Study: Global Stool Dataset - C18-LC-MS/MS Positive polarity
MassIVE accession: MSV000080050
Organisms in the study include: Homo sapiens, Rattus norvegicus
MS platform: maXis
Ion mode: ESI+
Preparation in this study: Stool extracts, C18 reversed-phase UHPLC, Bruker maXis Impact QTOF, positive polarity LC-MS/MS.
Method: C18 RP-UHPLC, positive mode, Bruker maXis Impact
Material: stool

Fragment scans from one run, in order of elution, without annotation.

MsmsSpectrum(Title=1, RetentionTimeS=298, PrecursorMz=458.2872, mz_values=[458.2850, 415.2961, 414.2987, 380.1192, 355.2840, 316.1517, 261.0733, 201.1223, 159.0881, 154.0575, 129.0989, 122.0576, 120.0779, 110.0704], intensity_values=[67, 20, 100, 14, 13, 13, 13, 16, 18, 15, 14, 14, 15, 13])

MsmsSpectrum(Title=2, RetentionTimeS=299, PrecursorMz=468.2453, mz_values=[468.2458, 346.1725, 345.1720, 344.1699, 343.1620, 286.1617, 285.1571, 283.1398, 271.1426, 225.1369, 212.1265, 211.1202, 156.0757, 110.0707], intensity_values=[7, 4, 24, 100, 18, 6, 24, 2, 4, 3, 3, 3, 2, 2])

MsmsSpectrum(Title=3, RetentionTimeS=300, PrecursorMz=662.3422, mz_values=[372.1445, 341.1412, 225.1198, 215.1354, 201.1214, 199.1756, 197.1245, 189.0807, 159.0916, 143.1153, 136.0731, 120.0795, 110.0695, 102.0537], intensity_values=[58, 67, 49, 100, 52, 29, 31, 33, 36, 36, 59, 43, 40, 29])

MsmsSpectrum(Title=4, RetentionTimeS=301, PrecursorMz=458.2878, mz_values=[458.2885, 415.2993, 414.2960, 343.1625, 299.1419, 261.1275, 197.0949, 163.0800, 151.1063, 143.1149, 143.0816, 136.0770, 120.0788, 116.0663], intensity_values=[100, 23, 98, 28, 21, 20, 20, 21, 20, 29, 19, 20, 40, 23])

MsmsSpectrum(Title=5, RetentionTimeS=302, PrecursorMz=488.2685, mz_values=[416.2287, 285.1311, 270.1650, 269.1605, 257.1407, 223.1540, 223.1067, 211.1434, 183.1487, 159.1122, 137.0789, 136.0753, 120.0803, 110.0707], intensity_values=[14, 35, 17, 55, 25, 16, 13, 29, 28, 15, 12, 100, 13, 45])

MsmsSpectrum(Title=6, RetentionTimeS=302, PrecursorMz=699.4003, mz_values=[518.2234, 449.1818, 319.1746, 261.1314, 239.1518, 229.1117, 215.1391, 198.1167, 181.1100, 156.0772, 136.0758, 133.0872, 129.1026, 120.0804], intensity_values=[67, 65, 59, 64, 69, 82, 78, 64, 58, 75, 90, 79, 100, 77])

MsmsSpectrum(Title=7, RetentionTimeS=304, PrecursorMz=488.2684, mz_values=[416.2278, 286.1373, 285.1333, 269.1599, 257.1394, 251.1039, 223.1092, 211.1450, 183.1475, 169.0986, 159.1127, 156.0758, 136.0750, 110.0711], intensity_values=[23, 17, 33, 72, 23, 22, 21, 25, 53, 17, 21, 18, 100, 56])

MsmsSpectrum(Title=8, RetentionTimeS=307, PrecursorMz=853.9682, mz_values=[853.9676, 540.2986, 512.3061, 441.2291, 427.2172, 329.1481, 328.1499, 310.1407, 298.1802, 273.1736, 272.1703, 213.0837, 197.1290, 175.1169], intensity_values=[13, 21, 12, 14, 24, 9, 21, 10, 12, 12, 100, 9, 17, 12])

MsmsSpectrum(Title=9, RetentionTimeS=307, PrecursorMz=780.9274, mz_values=[780.9165, 375.2176, 374.2744, 373.2723, 356.2647, 355.2624, 337.2554, 330.1379, 260.1947, 201.1206, 173.1284, 130.0877, 129.1009, 120.0795], intensity_values=[12, 12, 17, 49, 17, 100, 18, 13, 14, 48, 57, 11, 13, 13])

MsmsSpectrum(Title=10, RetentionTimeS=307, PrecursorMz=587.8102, mz_values=[416.2499, 345.2115, 300.1542, 248.1608, 229.1173, 215.1385, 201.1224, 199.1819, 187.0703, 172.0716, 171.1122, 159.0761, 143.1176, 129.1009], intensity_values=[23, 47, 71, 23, 79, 23, 29, 19, 29, 20, 33, 33, 100, 27])

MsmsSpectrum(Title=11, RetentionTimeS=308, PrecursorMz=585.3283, mz_values=[416.2496, 345.2126, 300.1549, 287.0981, 244.1288, 229.1180, 201.1221, 187.0708, 172.0716, 171.1125, 159.0764, 157.1331, 143.1174, 129.1028], intensity_values=[18, 37, 56, 20, 16, 57, 22, 23, 17, 29, 13, 28, 100, 23])

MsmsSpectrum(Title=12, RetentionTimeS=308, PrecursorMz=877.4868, mz_values=[877.4891, 583.3475, 555.3527, 470.2588, 442.2661, 425.2353, 400.1816, 357.1778, 346.2177, 345.2138, 300.1553, 229.1172, 171.1116, 143.1178], intensity_values=[81, 25, 25, 100, 35, 25, 30, 53, 41, 58, 52, 41, 60, 43])

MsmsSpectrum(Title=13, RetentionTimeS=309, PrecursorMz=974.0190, mz_values=[974.0250, 914.4766, 913.4575, 802.4256, 527.2916, 502.2745, 431.2285, 349.1486, 343.1988, 272.1603, 266.1508, 202.1280, 201.1212, 173.1279], intensity_values=[23, 63, 87, 23, 35, 26, 29, 23, 40, 100, 36, 30, 39, 30])

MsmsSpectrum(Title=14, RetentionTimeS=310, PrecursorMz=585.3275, mz_values=[345.2120, 301.1578, 300.1545, 287.0970, 248.1607, 229.1184, 201.1225, 199.1808, 187.0710, 183.1105, 171.1120, 157.1326, 143.1181, 129.1028], intensity_values=[29, 13, 50, 17, 16, 53, 22, 18, 23, 15, 25, 15, 100, 28])

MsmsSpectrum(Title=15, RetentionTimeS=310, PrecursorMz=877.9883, mz_values=[877.9938, 583.3494, 470.2562, 452.2033, 416.2482, 358.1743, 357.1779, 345.2129, 300.1543, 287.1360, 229.1198, 173.1263, 171.1129, 143.1179], intensity_values=[73, 41, 56, 35, 49, 37, 100, 50, 88, 36, 41, 41, 81, 44])

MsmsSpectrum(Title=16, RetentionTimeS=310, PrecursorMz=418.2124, mz_values=[418.2129, 416.3490, 295.1398, 294.1357, 250.1466, 249.1371, 236.1223, 235.1222, 222.1125, 180.0991, 174.0579, 136.0733, 130.0668, 120.0795], intensity_values=[4, 3, 26, 100, 3, 5, 3, 9, 4, 6, 3, 6, 5, 11])

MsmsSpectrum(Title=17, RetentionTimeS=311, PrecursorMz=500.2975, mz_values=[500.3034, 497.2217, 482.2907, 464.2699, 270.1189, 269.1289, 215.1104, 193.1004, 180.1003, 166.0855, 148.1114, 136.0752, 130.0640, 120.0836], intensity_values=[100, 26, 27, 39, 28, 31, 27, 25, 72, 35, 26, 29, 39, 31])

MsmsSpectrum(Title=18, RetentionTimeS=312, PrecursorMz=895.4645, mz_values=[625.3353, 624.3282, 529.2486, 428.2103, 357.1705, 316.1514, 244.0890, 215.1401, 209.0931, 188.1094, 187.1079, 186.1210, 144.0753, 129.0999], intensity_values=[11, 10, 11, 12, 12, 14, 12, 10, 11, 13, 100, 11, 18, 17])

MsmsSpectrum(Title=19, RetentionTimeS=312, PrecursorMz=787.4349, mz_values=[787.4351, 785.4087, 784.4202, 544.2763, 493.2010, 343.1944, 304.1849, 227.1803, 201.1268, 180.1018, 159.0893, 148.0776, 136.0721, 133.0841], intensity_values=[100, 34, 27, 27, 25, 27, 28, 26, 26, 27, 34, 26, 67, 51])

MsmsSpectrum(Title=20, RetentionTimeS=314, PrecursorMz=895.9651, mz_values=[723.8875, 666.3789, 487.2604, 357.1823, 357.1223, 326.1658, 303.1674, 284.1175, 243.1385, 229.1540, 226.0795, 187.1073, 180.1011, 137.0577], intensity_values=[24, 28, 24, 26, 26, 28, 33, 27, 41, 34, 28, 100, 39, 23])

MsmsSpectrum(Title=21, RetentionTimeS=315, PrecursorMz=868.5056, mz_values=[868.5058], intensity_values=[100])

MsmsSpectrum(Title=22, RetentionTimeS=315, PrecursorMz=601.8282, mz_values=[489.2528, 358.2115, 246.1306, 245.1284, 244.1299, 230.1564, 229.1541, 226.1187, 217.1332, 215.1380, 197.1295, 183.1487, 129.1027, 120.0803], intensity_values=[7, 13, 5, 22, 8, 13, 100, 9, 13, 17, 5, 8, 12, 8])

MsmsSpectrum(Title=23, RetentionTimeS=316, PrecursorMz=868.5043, mz_values=[868.5051, 215.1382, 180.1060, 159.0779, 136.0744], intensity_values=[100, 1, 1, 1, 1])

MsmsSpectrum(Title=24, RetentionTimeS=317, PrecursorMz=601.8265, mz_values=[464.2205, 343.1632, 245.1246, 233.1626, 230.1553, 229.1529, 226.1220, 217.1311, 215.1349, 183.1504, 136.0726, 129.1028, 120.0784, 110.0703], intensity_values=[13, 13, 16, 13, 20, 100, 22, 13, 16, 13, 12, 15, 21, 14])

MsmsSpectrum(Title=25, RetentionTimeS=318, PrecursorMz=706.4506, mz_values=[706.4519, 504.2816, 435.2366, 355.2662, 333.1554, 296.0951, 229.1541, 214.1179, 213.1312, 201.1198, 182.0809, 180.1035, 136.0769, 120.0797], intensity_values=[100, 2, 2, 2, 2, 2, 3, 2, 2, 2, 2, 3, 3, 4])

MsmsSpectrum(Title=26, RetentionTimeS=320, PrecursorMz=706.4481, mz_values=[706.4465, 591.3109, 450.2022, 343.1604, 299.1451, 278.1130, 228.1400, 201.1243, 185.0530, 180.1012, 159.0860, 136.0778, 120.0797, 110.0723], intensity_values=[100, 2, 2, 2, 2, 2, 2, 2, 2, 4, 2, 3, 3, 2])

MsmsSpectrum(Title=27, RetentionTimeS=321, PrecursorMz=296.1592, mz_values=[285.1558, 283.1405, 271.1396, 270.1327, 269.1245, 225.1342, 224.1279, 212.1258, 211.1203, 164.0680, 136.0737, 125.0812, 124.0745, 110.0592], intensity_values=[100, 30, 24, 24, 33, 36, 21, 34, 45, 57, 45, 42, 72, 57])

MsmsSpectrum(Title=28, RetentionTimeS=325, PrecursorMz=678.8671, mz_values=[661.3095, 470.2577, 413.2401, 400.1820, 357.1764, 343.1605, 300.1514, 287.0991, 262.1359, 229.1155, 199.1057, 171.1103, 147.1102, 143.1165], intensity_values=[41, 39, 29, 36, 35, 22, 58, 26, 45, 50, 24, 68, 27, 100])

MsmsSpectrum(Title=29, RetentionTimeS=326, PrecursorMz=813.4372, mz_values=[471.2591, 470.2588, 442.2625, 399.2220, 357.1733, 300.1533, 288.1532, 287.0956, 244.1274, 229.1170, 218.1194, 217.1167, 171.1111, 143.1165], intensity_values=[10, 32, 13, 12, 25, 27, 10, 10, 10, 10, 12, 100, 22, 29])

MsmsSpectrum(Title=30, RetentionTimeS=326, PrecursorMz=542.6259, mz_values=[531.2686, 413.2321, 357.1777, 343.1641, 315.1642, 301.1546, 300.1521, 244.1265, 229.1161, 226.1157, 217.1160, 201.1218, 143.1180, 129.1009], intensity_values=[22, 23, 27, 22, 23, 28, 37, 27, 47, 22, 51, 29, 100, 27])

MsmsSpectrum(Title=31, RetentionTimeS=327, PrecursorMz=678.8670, mz_values=[547.2635, 357.1703, 300.1541, 297.1172, 287.0981, 262.1329, 215.1188, 201.1206, 180.1010, 157.1335, 143.1169, 136.0726, 129.1011, 120.0797], intensity_values=[36, 28, 38, 36, 43, 44, 29, 42, 33, 35, 100, 58, 29, 29])

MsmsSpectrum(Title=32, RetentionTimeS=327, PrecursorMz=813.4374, mz_values=[583.3453, 470.2561, 442.2644, 400.1757, 399.2162, 357.1734, 300.1553, 288.1510, 284.1929, 229.1163, 218.1203, 217.1172, 171.1110, 143.1168], intensity_values=[13, 29, 10, 13, 15, 27, 12, 15, 12, 13, 14, 100, 22, 20])

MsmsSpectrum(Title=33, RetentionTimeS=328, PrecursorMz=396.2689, mz_values=[396.2717, 394.2581, 358.2415, 304.1172, 269.1460, 263.0759, 253.1944, 219.1311, 218.1216, 180.1021, 166.0854, 143.0817, 139.0447, 124.0768], intensity_values=[100, 15, 15, 14, 14, 13, 16, 13, 14, 19, 20, 16, 16, 14])

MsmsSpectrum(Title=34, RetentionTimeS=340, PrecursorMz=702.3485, mz_values=[702.3486, 578.2726, 505.2370, 455.2010, 454.1968, 437.1700, 303.1682, 298.1671, 277.1192, 235.1094, 216.1059, 180.1010, 129.0999, 120.0796], intensity_values=[100, 39, 20, 37, 60, 48, 53, 15, 41, 26, 16, 44, 22, 30])

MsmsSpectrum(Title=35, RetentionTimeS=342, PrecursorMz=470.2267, mz_values=[468.2966, 355.2594, 346.1493, 345.1435, 343.1609, 228.0449, 203.1352, 180.1012, 180.0508, 167.0696, 166.0858, 162.0979, 147.1163, 145.0982], intensity_values=[14, 10, 38, 100, 15, 8, 9, 9, 9, 9, 13, 9, 9, 10])

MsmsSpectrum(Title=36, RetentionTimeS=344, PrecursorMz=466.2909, mz_values=[466.2877, 420.2842, 353.2448, 350.2067, 345.1473, 343.1638, 286.1800, 227.1575, 211.1403, 180.1034, 175.1142, 166.0864, 156.0767, 110.0712], intensity_values=[100, 28, 23, 21, 36, 32, 21, 24, 26, 36, 22, 34, 33, 33])

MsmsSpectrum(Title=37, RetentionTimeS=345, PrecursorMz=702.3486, mz_values=[702.3494, 579.2781, 578.2748, 505.2395, 455.2013, 454.1953, 438.1742, 437.1708, 304.1690, 303.1697, 278.1209, 277.1169, 180.1015, 120.0787], intensity_values=[100, 24, 32, 13, 52, 94, 19, 46, 9, 23, 13, 44, 45, 10])

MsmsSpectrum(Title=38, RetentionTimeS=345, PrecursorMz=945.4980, mz_values=[491.1953, 456.2825, 344.2000, 343.1967, 328.1496, 310.1363, 254.1491, 242.1496, 226.1544, 215.1570, 214.1544, 197.1270, 155.0800, 129.0683], intensity_values=[16, 14, 30, 100, 14, 12, 35, 29, 11, 11, 70, 29, 32, 19])

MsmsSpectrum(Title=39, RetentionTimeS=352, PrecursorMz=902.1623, mz_values=[474.2107, 434.2153, 352.1778, 315.2092, 314.2066, 235.0948, 215.1374, 213.1571, 207.0911, 202.1261, 201.1217, 185.1624, 173.1274, 129.1014], intensity_values=[20, 23, 20, 21, 89, 49, 34, 23, 18, 18, 100, 32, 77, 25])

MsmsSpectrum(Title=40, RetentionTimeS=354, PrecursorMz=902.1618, mz_values=[900.4276, 591.3151, 589.2990, 474.2130, 434.2215, 352.1725, 314.2054, 300.1888, 235.0948, 215.1376, 213.1597, 201.1222, 173.1290, 147.1134], intensity_values=[14, 24, 17, 27, 21, 15, 54, 16, 31, 44, 16, 100, 64, 15])

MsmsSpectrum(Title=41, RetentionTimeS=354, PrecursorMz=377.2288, mz_values=[377.2271, 375.2104, 360.0815, 359.2136, 346.0610, 345.0596, 343.1879, 343.1568, 317.0630, 271.0573, 261.1815, 166.0877, 147.1162, 123.0424], intensity_values=[100, 15, 17, 9, 21, 78, 10, 12, 16, 11, 17, 10, 10, 9])

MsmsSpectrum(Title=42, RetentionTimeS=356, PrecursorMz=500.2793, mz_values=[500.2797, 498.3120, 485.3465, 467.3214, 411.1914, 382.3381, 381.3316, 380.3294, 343.1659, 256.2155, 180.1000, 171.0652, 161.1323, 108.0799], intensity_values=[100, 7, 6, 5, 4, 7, 18, 83, 7, 4, 7, 5, 8, 4])

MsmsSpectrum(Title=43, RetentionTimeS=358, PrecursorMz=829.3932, mz_values=[747.0142, 723.3577, 642.3075, 474.2086, 424.1646, 407.2699, 377.2277, 356.1964, 338.1818, 314.0986, 250.1557, 243.0603, 177.1684, 120.0791], intensity_values=[19, 17, 17, 31, 17, 15, 20, 19, 20, 16, 100, 17, 17, 32])

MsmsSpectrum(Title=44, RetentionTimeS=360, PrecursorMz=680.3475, mz_values=[351.2141, 344.1713, 301.1543, 278.1484, 272.0611, 271.0624, 266.1015, 245.1304, 217.1320, 204.1026, 192.1008, 169.1332, 159.0919, 120.0787], intensity_values=[22, 22, 20, 18, 19, 100, 21, 30, 19, 21, 22, 27, 21, 23])

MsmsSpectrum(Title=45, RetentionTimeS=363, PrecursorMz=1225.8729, mz_values=[818.5868, 817.5842, 800.5754, 799.5720, 781.5604, 392.2878, 391.2849, 375.2797, 374.2780, 373.2771, 357.2696, 356.2674, 355.2659, 337.2525], intensity_values=[8, 19, 5, 8, 3, 9, 41, 6, 52, 100, 5, 43, 89, 6])

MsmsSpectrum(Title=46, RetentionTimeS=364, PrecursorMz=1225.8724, mz_values=[818.5858, 817.5818, 800.5743, 799.5707, 392.2876, 391.2843, 375.2794, 374.2777, 373.2750, 357.2694, 356.2670, 355.2643, 338.2559, 337.2527], intensity_values=[3, 6, 2, 4, 4, 17, 3, 22, 100, 2, 20, 77, 1, 3])

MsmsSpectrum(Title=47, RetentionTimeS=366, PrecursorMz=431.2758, mz_values=[431.2758, 429.2573, 415.3449, 414.3353, 343.1500, 309.1214, 295.2296, 277.2143, 244.1368, 180.1008, 166.0895, 163.1133, 149.1277, 144.0422], intensity_values=[100, 21, 10, 26, 11, 10, 21, 13, 12, 11, 19, 12, 11, 30])

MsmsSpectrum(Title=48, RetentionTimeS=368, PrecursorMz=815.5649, mz_values=[407.2782, 391.2784, 390.2706, 389.2679, 374.2752, 373.2722, 372.2605, 371.2576, 356.2653, 355.2625, 354.2501, 353.2467, 337.2510, 335.2357], intensity_values=[25, 6, 16, 59, 9, 43, 15, 58, 21, 100, 8, 29, 6, 8])

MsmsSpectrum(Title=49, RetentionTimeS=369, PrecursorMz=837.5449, mz_values=[449.2844, 448.2728, 447.2689, 433.2787, 432.2796, 431.2747, 430.2627, 429.2591, 428.2519, 427.2534, 373.2721, 371.2550, 356.2680, 355.2607], intensity_values=[12, 6, 12, 6, 20, 100, 16, 50, 7, 10, 9, 6, 7, 15])

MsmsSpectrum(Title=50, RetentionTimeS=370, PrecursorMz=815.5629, mz_values=[407.2763, 390.2704, 389.2662, 387.2508, 374.2743, 373.2717, 372.2587, 371.2560, 369.2404, 356.2640, 355.2614, 353.2453, 351.2300, 337.2496], intensity_values=[17, 9, 39, 14, 9, 39, 11, 40, 10, 20, 100, 22, 7, 7])

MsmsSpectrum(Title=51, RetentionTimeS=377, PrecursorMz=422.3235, mz_values=[422.3226, 345.2371, 343.1603, 277.1775, 227.1363, 207.0887, 192.0827, 166.0844, 159.1131, 142.0624, 141.0531, 137.0973, 113.0585, 104.1042], intensity_values=[29, 17, 10, 16, 10, 9, 9, 11, 9, 10, 14, 14, 100, 14])

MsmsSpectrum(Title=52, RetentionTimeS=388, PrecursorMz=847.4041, mz_values=[847.4046, 413.2209, 379.2954, 355.2632, 353.2487, 300.1353, 293.1296, 291.1158, 268.1641, 211.1446, 183.1503, 146.0605, 136.0753, 120.0799], intensity_values=[94, 63, 100, 41, 41, 62, 55, 40, 60, 63, 47, 44, 48, 58])

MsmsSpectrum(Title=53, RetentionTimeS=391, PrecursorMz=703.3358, mz_values=[703.3376, 592.3290, 591.3226, 580.2532, 579.2584, 578.2502, 456.1898, 455.1837, 454.1717, 453.1680, 411.1595, 400.3575, 381.1451, 343.1678], intensity_values=[60, 8, 21, 8, 35, 100, 17, 44, 23, 41, 11, 13, 17, 33])

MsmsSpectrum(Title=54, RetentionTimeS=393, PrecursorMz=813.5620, mz_values=[390.2755, 389.2732, 372.2650, 371.2623, 355.2618, 354.2545, 353.2523, 336.2436, 335.2407, 317.2296, 272.1754, 271.1720, 253.1611, 245.1559], intensity_values=[9, 40, 11, 51, 6, 24, 100, 6, 31, 6, 4, 18, 4, 12])

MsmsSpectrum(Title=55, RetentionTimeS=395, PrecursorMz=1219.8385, mz_values=[814.5642, 813.5610, 795.5514, 408.2871, 407.2837, 391.2783, 390.2766, 389.2741, 372.2655, 371.2628, 354.2554, 353.2524, 335.2407, 271.1725], intensity_values=[9, 17, 4, 9, 37, 4, 26, 100, 11, 44, 24, 87, 14, 7])

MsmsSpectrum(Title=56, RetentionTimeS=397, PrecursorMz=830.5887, mz_values=[629.3970, 429.2664, 427.2527, 424.3106, 408.2850, 407.2833, 390.2749, 389.2733, 372.2653, 371.2624, 354.2551, 353.2510, 335.2412, 271.1708], intensity_values=[12, 60, 13, 18, 22, 62, 22, 100, 19, 64, 34, 97, 21, 14])

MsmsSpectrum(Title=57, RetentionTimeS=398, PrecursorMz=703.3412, mz_values=[703.3417, 591.3233, 580.2635, 579.2577, 578.2548, 456.1914, 455.1841, 454.1797, 453.1689, 437.1698, 353.2480, 344.1718, 343.1677, 335.2411], intensity_values=[33, 15, 14, 38, 100, 11, 55, 41, 48, 9, 11, 9, 39, 9])

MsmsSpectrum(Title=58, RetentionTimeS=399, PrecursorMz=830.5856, mz_values=[429.2659, 427.2504, 424.3090, 421.2595, 408.2788, 407.2819, 390.2744, 389.2729, 372.2644, 371.2630, 354.2521, 353.2510, 335.2397, 271.1706], intensity_values=[23, 22, 21, 12, 15, 32, 21, 64, 15, 44, 24, 100, 20, 11])

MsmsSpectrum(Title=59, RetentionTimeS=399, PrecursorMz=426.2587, mz_values=[371.2586, 354.2554, 353.2514, 335.2397, 317.2287, 299.2084, 271.1717, 245.1523, 227.1463, 225.1635, 209.1333, 197.1359, 157.1019, 145.1013], intensity_values=[48, 35, 100, 54, 23, 20, 49, 34, 23, 21, 30, 25, 21, 27])

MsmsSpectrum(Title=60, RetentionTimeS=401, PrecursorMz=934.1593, mz_values=[531.3451, 530.3470, 265.1227, 260.2017, 238.1292, 237.1255, 230.1613, 229.1560, 192.1045, 187.1456, 147.1139, 136.0766, 129.1026, 116.0717], intensity_values=[19, 30, 34, 11, 25, 98, 10, 43, 12, 23, 16, 48, 10, 100])

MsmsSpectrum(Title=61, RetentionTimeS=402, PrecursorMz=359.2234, mz_values=[359.2214, 357.2811, 356.1066, 343.1703, 341.2632, 324.2920, 161.1325, 161.0657, 157.0621, 147.1185, 145.1012, 133.0984, 121.1025, 119.0865], intensity_values=[100, 11, 10, 15, 13, 15, 12, 11, 11, 17, 11, 12, 18, 15])

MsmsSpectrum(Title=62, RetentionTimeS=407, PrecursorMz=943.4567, mz_values=[472.2093, 471.2033, 426.2009, 425.1988, 358.2843, 357.2813, 340.2705, 339.2702, 339.1964, 321.2586, 275.2001, 247.1704, 235.1721, 161.0597], intensity_values=[4, 13, 6, 15, 26, 100, 3, 12, 4, 4, 4, 7, 4, 8])

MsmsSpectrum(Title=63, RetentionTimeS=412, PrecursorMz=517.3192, mz_values=[517.3195, 515.3011, 500.3266, 329.2445, 278.1445, 262.1545, 261.1481, 192.0839, 191.1025, 188.0719, 180.1028, 142.9417, 139.1118, 121.1021], intensity_values=[100, 45, 28, 22, 21, 23, 34, 21, 47, 30, 22, 54, 25, 31])

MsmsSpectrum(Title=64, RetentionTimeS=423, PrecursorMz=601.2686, mz_values=[303.1338, 301.1510, 300.1444, 299.1396, 286.1298, 285.1245, 284.1141, 271.1432, 254.1174, 243.1157, 225.0995, 165.1417, 149.1164, 148.1114], intensity_values=[5, 6, 25, 100, 6, 15, 4, 6, 4, 6, 4, 4, 4, 36])

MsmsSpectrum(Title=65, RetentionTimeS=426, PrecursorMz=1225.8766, mz_values=[819.5928, 818.5889, 817.5869, 800.5767, 799.5740, 781.5635, 391.2858, 375.2815, 374.2791, 373.2769, 357.2709, 356.2685, 355.2657, 337.2527], intensity_values=[2, 11, 23, 3, 5, 2, 7, 3, 25, 100, 2, 16, 62, 2])

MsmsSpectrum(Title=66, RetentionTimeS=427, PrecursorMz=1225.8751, mz_values=[819.5895, 818.5881, 817.5854, 800.5767, 799.5732, 392.2875, 391.2850, 375.2809, 374.2783, 373.2758, 357.2707, 356.2677, 355.2650, 337.2529], intensity_values=[3, 10, 18, 3, 5, 2, 6, 4, 25, 100, 2, 14, 64, 2])

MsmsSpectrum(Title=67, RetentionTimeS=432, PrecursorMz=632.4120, mz_values=[484.2662, 465.2542, 447.2416, 431.2623, 427.1902, 409.1826, 369.2290, 358.2847, 357.2775, 356.2676, 355.2624, 345.1840, 299.1403, 213.1616], intensity_values=[17, 42, 29, 18, 17, 25, 19, 18, 21, 27, 100, 19, 20, 19])

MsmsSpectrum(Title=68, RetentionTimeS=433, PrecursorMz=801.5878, mz_values=[391.2826, 375.2791, 374.2768, 373.2739, 371.2599, 357.2720, 356.2660, 355.2639, 338.2542, 337.2525, 319.2413, 245.1533, 213.1642, 159.1175], intensity_values=[2, 2, 10, 40, 2, 5, 27, 100, 2, 5, 3, 4, 2, 1])

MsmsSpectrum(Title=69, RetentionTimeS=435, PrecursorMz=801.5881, mz_values=[391.2835, 375.2799, 374.2760, 373.2744, 371.2573, 357.2710, 356.2664, 355.2633, 337.2523, 319.2414, 247.1688, 245.1523, 213.1633, 159.1162], intensity_values=[3, 2, 12, 41, 2, 5, 25, 100, 9, 3, 4, 6, 2, 2])

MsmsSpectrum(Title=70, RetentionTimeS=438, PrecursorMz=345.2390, mz_values=[345.2386, 330.0318, 291.1122, 285.1948, 284.2003, 239.1406, 219.0794, 189.1077, 185.1367, 185.0703, 162.0530, 147.0576, 142.0810, 107.0883], intensity_values=[100, 23, 10, 13, 10, 10, 12, 10, 10, 17, 14, 17, 9, 9])

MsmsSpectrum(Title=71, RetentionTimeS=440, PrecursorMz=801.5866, mz_values=[391.2823, 375.2801, 374.2756, 373.2735, 358.2801, 357.2749, 356.2657, 355.2627, 337.2519, 319.2428, 261.1831, 247.1678, 245.1522, 213.1640], intensity_values=[2, 2, 11, 40, 2, 12, 29, 100, 7, 3, 2, 2, 4, 3])

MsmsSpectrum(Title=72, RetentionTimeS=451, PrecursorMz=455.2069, mz_values=[430.2077, 349.1187, 328.1526, 301.1479, 300.1461, 285.1341, 271.1314, 235.0960, 229.0737, 208.0931, 207.0911, 180.0806, 179.0844, 178.0760], intensity_values=[7, 7, 17, 7, 52, 15, 9, 14, 9, 10, 100, 11, 15, 12])

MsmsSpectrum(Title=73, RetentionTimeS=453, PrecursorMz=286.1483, mz_values=[286.1447, 202.0581, 201.0569, 173.0597, 172.0473, 171.0445, 159.0442, 151.0989, 144.0524, 143.0497, 136.0471, 135.0448, 116.0577, 115.0553], intensity_values=[26, 30, 100, 19, 6, 52, 16, 7, 5, 53, 6, 62, 6, 40])

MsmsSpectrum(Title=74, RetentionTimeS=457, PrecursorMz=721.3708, mz_values=[362.2210, 306.1700, 291.1487, 288.1485, 287.1466, 286.1440, 235.0982, 207.0907, 202.0567, 201.0545, 135.0444], intensity_values=[1, 2, 4, 2, 18, 100, 4, 2, 3, 19, 2])

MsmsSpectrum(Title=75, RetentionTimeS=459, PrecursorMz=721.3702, mz_values=[362.2209, 352.1770, 306.1713, 291.1484, 288.1502, 287.1460, 286.1440, 235.0963, 207.0925, 202.0571, 201.0545, 135.0440], intensity_values=[1, 2, 2, 5, 2, 22, 100, 5, 3, 3, 20, 2])

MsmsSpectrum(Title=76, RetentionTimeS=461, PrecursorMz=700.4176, mz_values=[551.3757, 416.2840, 415.2810, 414.2661, 413.2649, 397.2660, 361.2370, 357.2776, 326.1368, 310.1314, 309.1293, 308.1256, 286.1474, 235.0986], intensity_values=[4, 12, 48, 6, 13, 6, 6, 5, 9, 6, 25, 100, 6, 5])

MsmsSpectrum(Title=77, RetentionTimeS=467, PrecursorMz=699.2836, mz_values=[699.2829, 564.2667, 563.2620, 562.2559, 503.2411, 431.2754, 415.2773, 414.2682, 413.3338, 413.2649, 326.1374, 309.1273, 308.1242, 137.0277], intensity_values=[100, 8, 20, 23, 4, 3, 6, 18, 2, 63, 2, 3, 21, 5])

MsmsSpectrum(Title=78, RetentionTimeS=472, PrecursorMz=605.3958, mz_values=[465.2509, 447.2381, 429.2275, 411.2578, 410.7578, 410.2561, 402.2545, 401.7542, 401.2511, 392.7508, 392.2466, 357.2783, 355.2630, 309.2575], intensity_values=[18, 29, 32, 19, 24, 47, 35, 63, 100, 32, 75, 30, 46, 21])

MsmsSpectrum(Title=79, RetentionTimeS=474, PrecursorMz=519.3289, mz_values=[519.3284, 517.3083, 503.3326, 501.3208, 467.2671, 463.2841, 449.2578, 447.2388, 431.2469, 414.2467, 413.2314, 199.1450, 195.1163, 132.1047], intensity_values=[100, 50, 12, 13, 11, 12, 23, 11, 12, 12, 13, 14, 11, 14])

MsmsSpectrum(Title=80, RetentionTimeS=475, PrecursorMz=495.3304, mz_values=[495.3247, 291.1511, 289.2099, 237.1505, 233.1640, 213.1627, 203.1441, 173.1327, 165.0921, 159.1158, 147.1158, 145.1009, 133.1014, 119.0847], intensity_values=[46, 41, 48, 60, 51, 43, 76, 63, 99, 56, 60, 70, 42, 100])

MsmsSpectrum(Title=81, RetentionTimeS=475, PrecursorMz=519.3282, mz_values=[519.3262, 517.3158, 503.3277, 467.2688, 449.2575, 431.2452, 413.2342, 365.3224, 279.1900, 277.1322, 217.1601, 161.1314, 159.1155, 121.0643], intensity_values=[100, 61, 10, 17, 20, 18, 19, 12, 10, 11, 10, 11, 13, 12])

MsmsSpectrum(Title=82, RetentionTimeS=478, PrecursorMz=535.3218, mz_values=[535.3206, 533.3127, 487.2683, 447.2357, 445.2045, 428.2203, 337.2274, 311.1495, 175.1107, 170.0968, 165.0936, 159.1178, 135.1144, 107.0858], intensity_values=[100, 20, 12, 15, 12, 10, 12, 15, 15, 12, 10, 11, 16, 12])

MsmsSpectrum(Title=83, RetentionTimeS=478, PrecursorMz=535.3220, mz_values=[535.3235, 533.3026, 497.4068, 429.2249, 411.2178, 355.2646, 327.2354, 313.1582, 279.1600, 275.1192, 237.1615, 228.0983, 135.0788, 119.0835], intensity_values=[100, 35, 14, 17, 15, 12, 12, 17, 19, 12, 13, 13, 14, 13])

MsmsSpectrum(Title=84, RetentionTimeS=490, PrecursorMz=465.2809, mz_values=[465.2793, 413.2781, 357.2729, 289.2292, 287.1869, 184.0667, 177.0909, 167.0550, 161.1323, 145.1019, 135.1172, 135.0797, 133.1020, 119.0825], intensity_values=[100, 19, 24, 17, 16, 17, 21, 17, 24, 20, 21, 18, 29, 17])

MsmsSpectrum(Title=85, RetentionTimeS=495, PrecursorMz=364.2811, mz_values=[364.2808, 362.2701, 347.2729, 346.1897, 331.2086, 259.2178, 255.2106, 239.1559, 205.0405, 174.1756, 164.1534, 136.9273, 117.0667, 109.1052], intensity_values=[100, 13, 10, 9, 13, 9, 18, 10, 9, 9, 11, 9, 13, 9])

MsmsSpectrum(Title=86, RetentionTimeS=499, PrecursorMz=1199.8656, mz_values=[809.5793, 808.5770, 807.5735, 434.2955, 433.2920, 417.2876, 416.2851, 415.2822], intensity_values=[2, 8, 14, 3, 11, 4, 24, 100])

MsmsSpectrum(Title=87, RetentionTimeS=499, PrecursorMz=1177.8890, mz_values=[787.5979, 786.5970, 785.5948, 768.5834, 767.5812, 393.2997, 376.2925, 375.2908, 359.2850, 358.2842, 357.9033, 357.2830, 340.2710, 339.2686], intensity_values=[8, 28, 34, 7, 12, 10, 25, 80, 16, 91, 8, 100, 9, 34])

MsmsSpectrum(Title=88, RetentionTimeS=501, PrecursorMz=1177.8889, mz_values=[787.5991, 786.5973, 785.5948, 768.5847, 767.5812, 393.2993, 376.2926, 375.2905, 359.2849, 358.2839, 357.9026, 357.2827, 340.2711, 339.2687], intensity_values=[6, 27, 33, 5, 10, 8, 19, 76, 15, 88, 7, 100, 6, 28])

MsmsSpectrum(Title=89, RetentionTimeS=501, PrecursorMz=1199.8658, mz_values=[809.5811, 808.5761, 807.5736, 434.2940, 433.2917, 417.2878, 416.2852, 415.2823, 413.2659], intensity_values=[2, 6, 12, 2, 10, 3, 26, 100, 1])

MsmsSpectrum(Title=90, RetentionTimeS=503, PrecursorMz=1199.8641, mz_values=[809.5764, 808.5766, 807.5747, 434.2953, 433.2917, 417.2871, 416.2844, 415.2822, 414.2663, 413.2653], intensity_values=[3, 8, 13, 3, 12, 4, 29, 100, 4, 11])

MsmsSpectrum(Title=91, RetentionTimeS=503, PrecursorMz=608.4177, mz_values=[467.2675, 465.2500, 450.2577, 449.2562, 448.2457, 447.2407, 432.2504, 431.2443, 429.2309, 358.2806, 357.2780, 339.2675, 275.2003, 175.1479], intensity_values=[10, 6, 12, 36, 8, 21, 7, 26, 15, 32, 100, 7, 7, 7])
